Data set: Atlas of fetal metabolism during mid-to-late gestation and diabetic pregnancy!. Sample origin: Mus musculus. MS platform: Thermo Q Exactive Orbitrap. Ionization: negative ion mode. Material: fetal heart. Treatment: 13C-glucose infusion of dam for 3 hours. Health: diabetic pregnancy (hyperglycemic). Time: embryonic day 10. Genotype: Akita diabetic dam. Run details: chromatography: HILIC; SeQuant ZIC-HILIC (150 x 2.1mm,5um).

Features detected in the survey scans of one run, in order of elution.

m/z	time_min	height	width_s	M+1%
95.9846	16.26	9.4e5	31	-
342.8255	16.26	9.1e5	20	-
276.8538	16.26	7.6e5	17	-
448.7899	16.26	7.4e5	20	-
382.8182	16.26	6.7e5	20	-
320.8435	16.26	5.3e5	17	-
282.8878	16.26	4.3e5	24	-
198.9048	16.31	2.2e6	20	3
236.8610	16.31	8.4e5	17	-
216.9154	16.31	3.8e5	20	-
212.9577	16.37	5.8e5	34	-
106.9927	16.37	5.7e5	27	-
146.9854	16.43	9.6e5	31	-
125.0033	16.43	3.7e5	28	-
94.9919	16.66	3.9e5	38	-
94.9795	16.71	1.6e6	143	-
128.9960	17.38	4.3e5	22	-
116.9276	17.62	4.6e5	15	-
128.9960	17.68	4.0e5	22	-
122.9666	17.98	4.0e5	18	-
94.9795	18.04	1.3e6	29	-
94.9919	18.04	6.4e5	84	-
94.9919	18.28	6.6e5	14	-
94.9795	18.77	1.3e6	54	-
94.9919	18.77	6.8e5	29	-
94.9796	19.97	1.2e6	25	-
94.9795	20.08	1.3e6	35	-
94.9919	20.67	7.4e5	204	-
166.0537	20.84	1.0e6	262	-
94.9796	21.02	1.3e6	24	-
172.9697	21.08	3.7e5	330	-
100.9845	21.13	5.4e5	83	1
250.9479	21.48	3.9e5	329	-
166.0536	21.77	1.1e6	56	-
156.9423	22.64	3.6e5	330	-
94.9795	22.75	1.8e6	111	-
325.1843	22.81	4.2e5	27	20
166.0536	22.87	1.7e6	61	-
172.9572	22.87	1.1e6	17	-
311.1689	22.87	5.1e5	24	18
100.9845	23.14	4.3e5	184	-
94.9795	23.68	2.4e6	161	-
